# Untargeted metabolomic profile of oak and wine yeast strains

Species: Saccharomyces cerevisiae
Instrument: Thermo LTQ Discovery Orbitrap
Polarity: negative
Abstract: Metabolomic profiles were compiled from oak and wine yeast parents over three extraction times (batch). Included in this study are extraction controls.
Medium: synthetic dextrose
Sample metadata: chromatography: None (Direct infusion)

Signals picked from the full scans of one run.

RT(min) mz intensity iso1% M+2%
0.24 254.958 9.7e4 - -
0.24 397.075 7.1e4 - -
0.24 656.409 6.5e4 - -
0.24 488.858 3.8e4 - -
0.24 206.947 3.3e4 - -
0.24 319.925 2.9e4 - -
0.24 337.054 2.9e4 - -
0.25 232.893 2.8e5 - -
0.25 656.199 1.1e5 - -
0.25 168.991 1.1e5 - -
0.25 206.937 9.8e4 - -
0.25 163.993 9.7e4 - -
0.25 217.012 9.5e4 - -
0.25 325.125 8.4e4 - -
0.25 83.014 5.7e4 - -
0.25 532.997 5.6e4 - -
0.25 73.030 3.4e4 - -
0.25 330.869 3.0e4 - -
0.26 179.056 5.7e5 8 -
0.26 156.991 1.2e5 - -
0.26 163.931 9.8e4 - -
0.26 194.947 9.5e4 - -
0.26 655.258 8.1e4 - -
0.26 352.935 7.3e4 - -
0.26 163.947 6.8e4 - -
0.26 184.002 6.3e4 - -
0.26 72.867 6.2e4 - -
0.26 244.893 5.7e4 - -
0.26 270.849 4.9e4 - -
0.26 261.002 3.3e4 - -
0.26 326.109 2.8e4 - -
0.26 655.697 4.8e5 - -
0.26 359.119 3.1e5 - -
0.26 163.927 9.6e4 - -
0.26 163.918 9.0e4 - -
0.26 163.883 7.3e4 - -
0.26 163.908 6.9e4 - -
0.26 72.858 6.4e4 - -
0.26 72.841 4.1e4 - -
0.26 72.826 3.6e4 - -
0.26 170.970 3.4e4 - -
0.26 334.925 3.2e4 - -
0.26 97.030 2.7e4 - -
0.26 654.738 2.6e4 - -
0.27 655.598 3.5e5 - -
0.27 655.395 2.4e5 - -
0.27 326.606 1.4e5 - -
0.27 163.915 9.1e4 - -
0.27 72.847 7.2e4 - -
0.27 163.938 6.4e4 - -
0.27 163.963 6.1e4 - -
0.27 232.902 5.6e4 - -
0.27 679.546 5.1e4 - -
0.27 232.929 4.4e4 - -
0.27 254.968 3.5e4 - -
0.28 163.900 8.8e4 - -
0.28 72.845 7.3e4 - -
0.28 314.988 7.2e4 - -
0.28 163.953 6.8e4 - -
0.28 679.535 5.3e4 - -
0.28 72.843 5.2e4 - -
0.28 293.179 5.1e4 - -
0.28 485.926 4.4e4 - -
0.29 655.669 3.8e5 - -
0.29 367.105 2.5e5 - -
0.29 326.613 2.1e5 - -
0.29 655.273 1.8e5 - -
0.29 163.904 9.7e4 - -
0.29 655.168 8.8e4 - -
0.29 163.872 7.4e4 - -
0.29 72.830 6.7e4 - -
0.29 72.855 6.3e4 - -
0.29 163.892 6.0e4 - -
0.29 195.613 5.8e4 - -
0.29 360.123 5.7e4 - -
0.29 163.826 3.3e4 - -
0.29 72.813 2.4e4 - -
0.30 163.920 1.2e5 - -
0.30 163.966 8.6e4 - -
0.30 366.109 5.4e4 - -
0.30 655.449 1.8e5 - -
0.30 163.863 6.1e4 - -
0.30 163.888 5.6e4 - -
0.30 72.839 5.4e4 - -
0.30 72.828 4.8e4 - -
0.30 72.819 3.7e4 - -
0.30 163.843 3.5e4 - -
0.31 655.237 3.9e5 - -
0.31 655.311 3.6e5 - -
0.31 655.483 2.7e5 - -
0.31 655.196 2.4e5 - -
0.31 655.097 1.0e5 - -
0.31 163.896 8.9e4 - -
0.31 163.859 7.0e4 - -
0.31 72.849 7.0e4 - -
0.31 72.833 5.5e4 - -
0.31 163.805 4.8e4 - -
0.31 72.834 4.6e4 - -
0.32 656.135 3.4e5 - -
0.32 164.021 8.4e4 - -
0.32 72.902 4.4e4 - -
0.32 115.077 3.0e4 - -
0.32 128.960 2.4e4 - -
0.33 655.777 4.2e5 - -
0.33 326.587 2.2e5 - -
0.33 163.958 8.8e4 - -
0.33 72.856 5.5e4 - -
0.34 164.042 9.0e4 - -
0.35 655.880 3.7e5 - -
0.35 655.627 3.4e5 - -
0.35 272.828 5.6e4 - -
0.35 126.981 3.5e4 - -
0.35 395.247 2.5e4 - -
0.35 59.050 2.0e5 - -
0.35 157.064 1.7e5 - -
0.35 115.017 1.2e5 - -
0.35 158.970 9.5e4 - -
0.35 238.859 7.0e4 - -
0.35 272.838 6.2e4 - -
0.35 336.817 6.2e4 - -
0.35 190.883 5.0e4 - -
0.35 196.962 5.0e4 - -
0.36 655.806 4.0e5 - -
0.36 655.661 3.0e5 - -
0.36 236.861 2.3e5 - -
0.36 159.007 1.4e5 - -
0.36 163.910 8.4e4 - -
0.36 655.470 7.8e4 - -
0.36 163.947 7.5e4 - -
0.36 163.880 3.5e4 - -
0.36 196.340 2.9e4 - -
0.37 198.905 1.3e5 - -
0.37 163.962 1.1e5 - -
0.37 163.937 7.7e4 - -
0.37 160.949 7.2e4 - -
0.37 72.883 6.3e4 - -
0.37 200.903 3.5e4 - -
0.38 655.962 5.6e5 - -
0.38 655.710 3.3e5 - -
0.38 655.615 2.0e5 - -
0.38 656.324 8.6e4 - -
0.38 72.896 6.2e4 - -
0.38 72.903 5.7e4 - -
0.38 72.897 5.3e4 - -
0.39 163.973 1.0e5 - -
0.39 72.904 6.4e4 - -
0.39 116.960 6.2e4 - -
0.39 72.909 6.0e4 - -
0.39 326.562 5.7e4 - -
0.39 72.873 5.7e4 - -
0.39 655.757 2.7e5 103 -
0.39 655.728 2.5e5 - -
0.39 655.290 8.7e4 - -
0.39 87.284 2.3e4 - -
0.40 656.201 3.7e5 - -
0.40 326.599 2.1e5 - -
0.40 656.400 1.7e5 - -
0.40 656.508 1.4e5 - -
0.40 656.605 1.2e5 - -
0.40 72.919 4.5e4 - -
0.40 164.111 4.2e4 - -
0.40 72.932 3.8e4 - -
0.41 656.224 3.3e5 - -
0.41 656.251 2.7e5 - -
0.41 164.088 9.3e4 - -
0.41 164.057 7.9e4 - -
0.41 164.032 7.2e4 - -
0.41 72.898 6.8e4 - -
0.41 72.915 5.6e4 - -
0.41 164.061 5.3e4 - -
0.41 195.620 5.0e4 - -
0.41 72.930 5.0e4 - -
0.41 72.914 4.7e4 - -
0.41 91.040 4.1e4 - -
0.42 164.024 9.9e4 - -
0.42 72.923 5.5e4 - -
0.42 785.552 5.1e4 - -
0.43 656.485 2.2e5 - -
0.43 220.887 1.1e5 - -
0.43 164.092 7.5e4 - -
0.43 164.051 6.7e4 - -
0.43 164.064 6.7e4 - -
0.43 164.045 6.5e4 - -
0.43 164.106 6.3e4 - -
0.43 72.921 6.1e4 - -
0.43 72.934 5.1e4 - -
0.43 164.126 3.7e4 - -
0.43 326.558 1.6e5 - -
0.43 104.044 3.4e4 - -
0.44 326.579 2.3e5 - -
0.44 164.007 1.1e5 - -
0.44 164.026 8.5e4 - -
0.44 164.003 8.3e4 - -
0.44 164.035 7.4e4 - -
0.44 164.070 7.1e4 - -
0.44 72.911 5.4e4 - -
0.44 72.927 4.2e4 - -
0.45 655.866 3.7e5 - -
0.45 59.050 2.2e5 - -
0.45 655.560 2.0e5 - -
